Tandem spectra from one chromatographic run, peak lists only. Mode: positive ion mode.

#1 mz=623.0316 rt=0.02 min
269.937[6]; 287.945[6]; 289.949[6]; 331.950[10]; 351.959[8]; 353.956[8];
393.969[23]; 413.977[15]; 415.974[16]; 455.988[23]; 457.980[6]; 475.995[21];
477.990[35]; 478.987[5]; 540.006[100]; 541.008[11]; 558.018[34]; 623.032[92]

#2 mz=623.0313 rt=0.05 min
269.941[7]; 289.943[8]; 331.953[13]; 351.959[9]; 353.952[6]; 373.962[6];
393.972[23]; 413.975[14]; 415.969[16]; 455.985[19]; 457.987[6]; 475.992[24];
477.989[41]; 478.995[6]; 540.007[100]; 541.009[13]; 558.017[36]; 623.033[94]

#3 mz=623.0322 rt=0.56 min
269.937[5]; 287.949[5]; 289.945[6]; 331.958[8]; 351.963[9]; 353.951[6];
393.971[27]; 413.978[17]; 415.974[17]; 455.987[26]; 475.992[24]; 477.910[5];
477.989[43]; 540.008[100]; 541.008[11]; 558.014[36]; 559.025[6]; 623.034[93]

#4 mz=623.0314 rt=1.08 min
289.944[8]; 331.952[14]; 333.951[6]; 351.965[10]; 353.955[7]; 391.973[7];
393.969[26]; 413.972[15]; 415.975[15]; 455.988[20]; 457.977[8]; 475.993[27];
477.987[40]; 478.977[7]; 540.007[100]; 541.005[14]; 558.016[32]; 623.031[91]

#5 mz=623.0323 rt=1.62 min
289.946[9]; 291.939[6]; 331.950[11]; 351.960[8]; 353.956[8]; 373.964[6];
393.971[22]; 413.977[12]; 415.971[13]; 455.985[19]; 457.983[6]; 475.994[22];
477.989[38]; 478.990[6]; 540.007[100]; 541.002[11]; 558.016[30]; 623.033[83]

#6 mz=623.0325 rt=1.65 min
269.940[6]; 287.948[8]; 289.947[8]; 291.942[6]; 331.952[14]; 351.959[10];
393.971[27]; 413.976[14]; 415.972[15]; 416.960[6]; 455.990[20]; 457.983[6];
475.995[24]; 477.988[47]; 540.006[100]; 541.010[13]; 558.018[32]; 623.033[88]

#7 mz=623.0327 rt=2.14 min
289.945[9]; 311.948[7]; 331.953[13]; 333.951[6]; 351.964[9]; 353.958[6];
373.965[6]; 393.970[29]; 413.974[16]; 415.971[16]; 455.983[19]; 457.984[9];
475.995[26]; 477.988[43]; 540.006[100]; 541.003[14]; 558.018[33]; 623.033[91]

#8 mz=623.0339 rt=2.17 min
287.944[6]; 289.946[9]; 291.941[6]; 309.954[6]; 331.955[12]; 351.959[12];
393.969[23]; 395.972[6]; 413.974[16]; 415.968[15]; 455.984[23]; 457.984[7];
475.994[27]; 477.989[43]; 540.006[100]; 541.011[11]; 558.015[38]; 623.031[89]

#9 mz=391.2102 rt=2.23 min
116.064[8]; 138.053[10]; 149.025[14]; 164.106[25]; 182.118[8]; 196.127[8];
212.126[15]; 216.123[14]; 229.146[12]; 230.140[100]; 231.141[21]; 242.104[8];
307.167[39]; 308.141[10]; 309.182[10]; 355.182[19]; 357.199[10]; 375.191[10]

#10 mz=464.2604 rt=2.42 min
164.108[20]; 194.118[19]; 196.135[19]; 199.172[12]; 212.127[68]; 213.127[17];
230.139[100]; 231.138[15]; 262.200[10]; 267.132[23]; 277.189[31]; 289.190[10];
305.187[17]; 307.192[10]; 315.155[14]; 325.220[12]; 380.190[11]; 392.219[11]

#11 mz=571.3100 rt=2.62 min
116.066[9]; 144.102[100]; 145.108[7]; 172.076[8]; 196.029[7]; 196.062[13];
213.098[7]; 213.122[14]; 230.114[9]; 257.152[13]; 257.185[35]; 258.173[8];
270.113[7]; 285.152[9]; 285.183[20]; 310.177[23]; 342.191[13]; 343.209[12]

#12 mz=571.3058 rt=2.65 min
116.070[21]; 144.102[100]; 145.105[12]; 172.071[7]; 195.078[11]; 196.047[9];
213.088[17]; 213.126[14]; 230.113[12]; 257.185[50]; 258.187[17]; 285.183[25];
293.137[8]; 294.109[8]; 301.083[8]; 342.201[14]; 343.196[9]; 411.219[15]

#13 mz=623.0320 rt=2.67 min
269.936[5]; 289.941[8]; 290.929[5]; 331.952[13]; 351.957[8]; 391.976[5];
393.970[23]; 395.968[6]; 413.979[12]; 415.973[13]; 455.987[17]; 457.985[9];
475.994[25]; 477.991[34]; 540.007[100]; 541.010[12]; 558.018[29]; 623.033[85]

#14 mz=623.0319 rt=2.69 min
125.993[5]; 287.949[7]; 289.945[9]; 331.953[14]; 351.960[9]; 393.970[22];
395.965[5]; 413.975[16]; 415.972[13]; 455.989[21]; 457.984[6]; 475.994[25];
477.989[42]; 478.984[6]; 540.007[100]; 541.013[11]; 558.018[36]; 623.030[88]

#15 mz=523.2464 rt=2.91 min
148.074[4]; 212.098[4]; 246.147[6]; 258.143[8]; 264.120[4]; 336.234[5];
345.160[5]; 352.221[10]; 354.180[12]; 354.240[100]; 355.242[30]; 363.159[4];
380.219[5]; 398.229[21]; 399.233[7]; 505.244[4]; 507.235[5]; 523.249[41]

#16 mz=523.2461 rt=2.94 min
246.149[7]; 258.152[3]; 336.234[4]; 352.227[8]; 353.225[5]; 354.241[100];
355.245[28]; 356.238[3]; 380.229[4]; 398.228[10]; 399.233[6]; 400.232[2];
505.222[4]; 507.251[5]; 523.245[44]

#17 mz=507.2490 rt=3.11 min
120.079[7]; 126.021[9]; 212.101[7]; 212.128[9]; 230.132[15]; 241.187[9];
267.111[7]; 277.194[7]; 338.248[100]; 339.166[7]; 339.251[26]; 340.262[64];
341.255[22]; 382.235[13]; 383.249[7]; 384.229[8]; 491.246[11]; 507.246[34]

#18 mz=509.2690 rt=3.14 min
110.076[5]; 116.073[4]; 285.153[3]; 322.253[6]; 338.237[8]; 340.261[100];
341.262[22]; 342.271[6]; 366.243[10]; 384.253[12]; 385.254[7]; 489.245[6];
491.251[10]; 492.244[6]; 493.262[3]; 507.215[4]; 507.264[6]; 509.270[55]

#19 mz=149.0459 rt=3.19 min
107.058[82]; 115.007[100]; 133.013[99]

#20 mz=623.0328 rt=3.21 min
204.974[6]; 289.943[8]; 331.956[17]; 351.955[8]; 373.966[6]; 393.970[25];
395.970[6]; 413.979[20]; 415.974[19]; 455.987[20]; 457.987[9]; 475.992[28];
477.989[45]; 478.985[7]; 540.008[100]; 541.014[12]; 558.018[37]; 623.031[93]

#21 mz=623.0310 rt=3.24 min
289.946[10]; 291.931[6]; 331.956[14]; 333.941[7]; 351.954[8]; 353.957[6];
393.970[25]; 413.974[17]; 415.972[16]; 455.988[22]; 457.984[9]; 475.994[23];
477.989[46]; 478.994[6]; 540.004[100]; 541.004[13]; 558.018[40]; 623.033[95]

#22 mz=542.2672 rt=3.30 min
194.116[13]; 198.092[32]; 210.096[13]; 212.131[31]; 213.132[16]; 214.091[13];
228.101[35]; 230.121[21]; 231.139[16]; 264.126[83]; 265.130[13]; 271.139[13];
311.173[100]; 312.176[15]; 313.184[15]; 341.185[39]; 342.191[12]; 359.190[34]

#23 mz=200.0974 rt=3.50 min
95.063[10]; 96.086[4]; 104.064[5]; 110.073[100]; 111.078[13]; 115.066[4];
116.075[6]; 117.075[4]; 129.102[10]; 130.082[4]; 136.086[5]; 140.112[4];
156.076[34]; 160.122[4]; 175.107[7]; 176.084[22]; 176.982[4]; 177.088[9]

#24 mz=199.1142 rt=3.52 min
95.063[8]; 110.073[100]; 111.075[4]; 112.078[3]; 114.068[4]; 129.064[5];
139.056[2]; 140.053[2]; 148.087[4]; 154.126[2]; 156.039[2]; 156.077[47];
157.102[2]; 158.969[3]; 176.080[38]; 177.086[6]; 194.981[3]

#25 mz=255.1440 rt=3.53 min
95.059[5]; 110.047[6]; 110.073[100]; 130.091[5]; 136.083[5]; 138.068[5];
142.085[5]; 156.076[49]; 166.070[6]; 193.105[6]; 207.114[5]; 211.125[5];
225.103[5]; 228.117[5]; 235.105[6]; 237.100[7]; 237.146[6]; 240.159[6]

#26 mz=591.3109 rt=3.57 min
120.074[2]; 145.100[2]; 185.135[2]; 201.117[2]; 213.125[2]; 226.127[3];
252.186[2]; 465.302[2]; 466.230[3]; 466.294[21]; 467.207[2]; 467.300[13];
468.309[2]; 518.205[3]; 520.215[2]; 521.226[2]; 534.254[2]; 591.308[100]

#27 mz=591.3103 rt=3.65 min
249.139[3]; 465.307[4]; 466.292[16]; 467.291[9]; 472.238[8]; 534.229[8];
535.239[5]; 536.226[5]; 548.205[4]; 550.236[4]; 552.244[23]; 553.244[9];
554.255[5]; 568.225[4]; 570.262[35]; 571.252[10]; 572.255[3]; 591.308[100]

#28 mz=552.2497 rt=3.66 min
148.001[9]; 213.117[17]; 310.175[15]; 426.235[7]; 427.238[8]; 472.240[8];
482.217[10]; 498.187[7]; 500.220[9]; 516.227[21]; 517.228[16]; 518.235[18];
534.237[44]; 535.245[26]; 536.240[41]; 537.253[14]; 550.227[22]; 552.247[100]

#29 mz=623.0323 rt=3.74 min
289.945[9]; 291.936[7]; 331.954[15]; 351.961[10]; 393.970[26]; 395.969[7];
413.975[16]; 415.970[20]; 455.987[22]; 475.990[25]; 477.988[44]; 478.985[6];
538.263[7]; 540.005[100]; 541.007[12]; 556.281[7]; 558.015[38]; 623.032[99]

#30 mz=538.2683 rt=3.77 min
148.005[18]; 482.220[52]; 483.223[22]; 484.236[54]; 485.239[24]; 486.232[13];
500.227[24]; 501.217[12]; 502.238[37]; 503.245[20]; 504.240[12]; 518.240[54];
519.238[23]; 520.256[100]; 521.250[39]; 522.258[33]; 536.259[27]; 538.266[57]

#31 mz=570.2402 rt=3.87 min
500.231[2]; 516.197[2]; 518.237[4]; 519.247[2]; 520.249[2]; 534.215[5];
535.225[2]; 536.244[4]; 537.253[2]; 550.198[2]; 551.206[2]; 552.229[34];
552.739[3]; 553.235[12]; 554.240[9]; 555.249[2]; 568.228[7]; 570.241[100]

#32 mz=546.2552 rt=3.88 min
126.021[27]; 337.251[34]; 462.268[35]; 464.283[29]; 478.266[30]; 500.222[31];
502.236[26]; 516.208[23]; 518.237[66]; 519.234[27]; 520.238[55]; 522.251[21];
534.217[50]; 536.239[100]; 537.254[47]; 538.267[48]; 539.258[22]; 546.258[53]

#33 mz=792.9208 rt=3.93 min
319.241[3]; 337.252[18]; 338.257[5]; 462.266[100]; 463.269[30]; 464.268[9];
480.277[34]; 481.279[10]; 482.278[3]; 498.287[15]; 499.290[5]; 500.215[11];
501.218[3]; 516.296[4]; 518.225[4]; 554.247[8]

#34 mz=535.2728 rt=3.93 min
126.023[6]; 208.064[7]; 209.131[3]; 213.165[4]; 227.144[7]; 227.178[3];
319.240[9]; 337.252[31]; 338.254[8]; 462.265[100]; 463.269[30]; 464.269[10];
480.276[7]; 481.245[3]; 500.213[28]; 501.218[9]; 518.224[15]; 519.224[5]

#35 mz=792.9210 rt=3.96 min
208.062[2]; 274.188[5]; 319.243[3]; 337.250[20]; 338.257[6]; 462.265[100];
463.270[30]; 464.266[8]; 480.277[41]; 481.276[12]; 482.277[3]; 498.285[12];
499.294[5]; 500.214[10]; 501.217[4]; 516.298[4]; 518.226[4]; 554.251[7]

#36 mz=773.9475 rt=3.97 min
126.023[2]; 227.145[2]; 319.241[4]; 337.251[19]; 338.254[5]; 462.266[100];
463.269[29]; 464.267[8]; 480.276[62]; 481.279[18]; 482.278[6]; 498.287[26];
499.290[8]; 500.290[2]; 516.297[9]; 517.302[3]

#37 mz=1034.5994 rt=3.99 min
126.022[3]; 319.237[2]; 337.251[18]; 338.255[4]; 461.272[3]; 462.266[100];
463.268[31]; 464.275[18]; 465.277[5]; 480.277[68]; 481.280[21]; 482.279[9];
483.287[2]; 498.288[34]; 499.291[12]; 500.288[5]; 516.297[10]; 517.300[4]

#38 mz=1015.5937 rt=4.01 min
337.251[11]; 338.254[3]; 339.264[4]; 462.265[74]; 463.267[21]; 464.280[100];
465.285[28]; 466.284[9]; 480.277[37]; 481.280[10]; 482.291[16]; 483.294[5];
498.286[20]; 499.290[5]; 500.295[5]; 516.294[7]; 522.285[3]; 965.518[3]

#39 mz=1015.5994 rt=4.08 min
337.253[13]; 338.255[4]; 462.266[100]; 463.268[29]; 464.280[92]; 465.285[25];
466.282[8]; 480.277[45]; 481.280[13]; 482.290[15]; 483.290[5]; 498.288[22];
499.292[6]; 500.302[4]; 516.299[9]; 522.286[7]; 523.285[3]; 965.514[5]

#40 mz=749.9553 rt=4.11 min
201.164[2]; 339.268[3]; 464.281[100]; 465.285[31]; 466.284[9]; 482.292[11];
483.295[4]; 500.304[2]

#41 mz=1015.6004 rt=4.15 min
337.253[10]; 462.266[66]; 463.270[21]; 464.281[100]; 465.284[33]; 466.280[12];
480.277[29]; 481.279[8]; 482.292[15]; 483.296[4]; 486.264[5]; 498.286[13];
499.287[4]; 500.304[5]; 516.299[5]; 522.282[12]; 523.286[5]; 965.511[5]

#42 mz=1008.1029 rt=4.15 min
462.264[15]; 464.281[100]; 465.284[35]; 466.282[26]; 467.283[14]; 468.285[6];
480.276[16]; 481.284[5]; 482.292[42]; 483.297[10]; 484.295[7]; 485.298[6];
498.288[17]; 500.302[16]; 516.301[10]; 522.286[31]; 523.290[11]; 999.604[8]

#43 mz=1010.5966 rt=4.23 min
462.264[12]; 464.282[100]; 465.285[32]; 466.280[9]; 480.281[11]; 482.291[39];
483.298[11]; 484.288[4]; 498.292[11]; 500.305[17]; 501.306[6]; 504.281[6];
516.298[7]; 522.286[56]; 523.288[16]; 524.284[5]; 999.599[8]; 1000.610[4]

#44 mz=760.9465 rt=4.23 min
148.004[3]; 339.265[4]; 462.270[9]; 463.270[3]; 464.281[100]; 465.283[35];
466.282[11]; 480.271[3]; 482.291[15]; 483.291[4]; 486.262[16]; 487.264[5];
500.296[4]; 504.276[17]; 505.276[7]; 522.286[48]; 523.288[14]; 524.291[5]

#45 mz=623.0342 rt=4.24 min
287.946[6]; 289.941[10]; 290.929[6]; 331.954[12]; 351.958[9]; 373.965[7];
393.968[21]; 413.977[17]; 415.972[15]; 455.988[23]; 457.981[7]; 475.994[25];
477.990[40]; 540.006[100]; 540.999[10]; 558.015[34]; 559.010[5]; 623.032[83]

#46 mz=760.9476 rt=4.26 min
148.006[3]; 208.066[3]; 339.268[5]; 462.268[7]; 463.257[3]; 464.281[100];
465.281[31]; 466.283[10]; 482.291[16]; 483.292[3]; 486.264[17]; 487.270[7];
500.304[4]; 504.272[20]; 505.276[7]; 522.286[45]; 523.287[17]; 524.289[3]

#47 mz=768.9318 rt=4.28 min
201.164[3]; 208.071[2]; 215.171[2]; 339.268[4]; 340.270[3]; 464.282[100];
465.285[30]; 466.288[10]; 482.292[11]; 483.304[3]; 500.300[3]; 502.232[8];
503.223[3]; 522.290[4]

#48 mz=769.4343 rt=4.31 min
126.025[2]; 161.134[3]; 201.166[2]; 339.266[3]; 464.106[2]; 464.283[100];
465.285[28]; 466.283[8]; 482.292[10]; 483.290[4]; 500.311[4]; 502.231[5];
503.233[3]; 522.287[4]

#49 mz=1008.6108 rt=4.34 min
462.262[4]; 464.281[100]; 465.284[28]; 466.281[12]; 467.282[8]; 482.292[44];
483.296[13]; 484.291[6]; 485.288[4]; 500.304[41]; 501.303[11]; 502.308[5];
504.277[6]; 522.286[60]; 523.287[17]; 524.286[5]; 999.603[13]; 1000.599[7]

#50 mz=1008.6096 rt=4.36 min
464.280[100]; 465.283[38]; 466.288[17]; 467.282[9]; 482.292[48]; 483.297[16];
484.292[7]; 485.294[5]; 498.286[5]; 500.302[42]; 501.308[15]; 502.306[6];
504.271[5]; 522.285[64]; 523.285[17]; 524.284[6]; 999.598[13]; 1000.606[6]

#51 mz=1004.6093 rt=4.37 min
339.267[4]; 464.281[100]; 465.284[72]; 466.282[31]; 467.283[7]; 482.291[15];
483.295[11]; 484.293[5]; 500.302[8]; 501.305[6]; 502.303[3]

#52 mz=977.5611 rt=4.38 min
126.021[3]; 335.235[5]; 339.265[3]; 353.247[9]; 354.246[3]; 460.250[6];
464.171[4]; 464.280[100]; 465.288[24]; 466.275[6]; 478.148[4]; 478.262[75];
479.264[20]; 480.266[7]; 482.291[10]; 483.300[3]; 500.308[4]

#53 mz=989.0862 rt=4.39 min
464.282[100]; 465.284[30]; 466.282[12]; 467.286[3]; 478.262[40]; 479.265[18];
480.265[4]; 482.292[45]; 483.297[15]; 484.301[5]; 500.220[3]; 500.303[35];
501.306[11]; 502.305[5]

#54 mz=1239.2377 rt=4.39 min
464.280[100]; 465.285[26]; 466.280[6]; 478.263[21]; 479.267[7]; 480.267[3];
482.146[3]; 482.292[70]; 483.292[21]; 484.299[6]; 500.303[77]; 501.307[25];
502.301[8]; 977.550[4]; 999.605[46]; 1000.614[28]; 1001.621[12]; 1002.602[7]

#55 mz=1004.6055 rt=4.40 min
339.267[4]; 340.271[2]; 464.281[100]; 465.285[74]; 466.283[32]; 467.284[7];
482.292[16]; 483.295[12]; 484.294[5]; 500.303[9]; 501.306[6]; 502.303[3]

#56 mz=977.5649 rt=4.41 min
126.019[2]; 208.058[2]; 321.252[2]; 335.240[4]; 339.268[6]; 340.270[2];
342.174[3]; 353.245[10]; 460.249[7]; 464.282[100]; 465.285[31]; 466.281[10];
478.261[74]; 479.264[21]; 480.264[7]; 482.294[13]; 483.298[3]; 500.301[7]

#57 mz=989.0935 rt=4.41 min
464.282[100]; 465.284[27]; 466.287[10]; 467.290[2]; 478.262[41]; 479.264[13];
480.258[5]; 482.292[45]; 483.294[12]; 484.299[4]; 500.300[31]; 501.303[12];
502.301[4]

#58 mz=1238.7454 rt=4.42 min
464.280[100]; 465.285[32]; 466.284[8]; 478.262[25]; 479.267[5]; 482.291[77];
483.296[28]; 484.282[7]; 500.302[95]; 501.304[31]; 502.300[13]; 977.577[4];
981.616[3]; 999.412[4]; 999.605[47]; 1000.617[35]; 1001.613[14]; 1002.602[6]

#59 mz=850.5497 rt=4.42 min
126.022[3]; 161.130[2]; 208.063[4]; 316.150[2]; 321.259[3]; 339.269[8];
353.216[2]; 464.129[3]; 464.283[100]; 465.288[28]; 466.200[3]; 466.282[8];
482.292[10]; 483.287[2]; 486.263[4]; 500.296[4]; 504.280[4]; 522.282[4]

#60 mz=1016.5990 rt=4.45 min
208.063[2]; 337.252[2]; 339.270[3]; 462.266[14]; 463.267[4]; 464.280[100];
465.284[35]; 466.286[9]; 467.290[2]; 480.280[6]; 482.292[18]; 483.294[6];
498.288[4]; 500.305[11]; 501.304[4]; 522.280[8]; 965.496[5]; 966.528[2]

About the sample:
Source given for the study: animalia
MS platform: maXis
Preparation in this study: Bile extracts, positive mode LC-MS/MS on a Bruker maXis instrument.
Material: bile
Method: positive mode LC-MS/MS, maXis
Dataset: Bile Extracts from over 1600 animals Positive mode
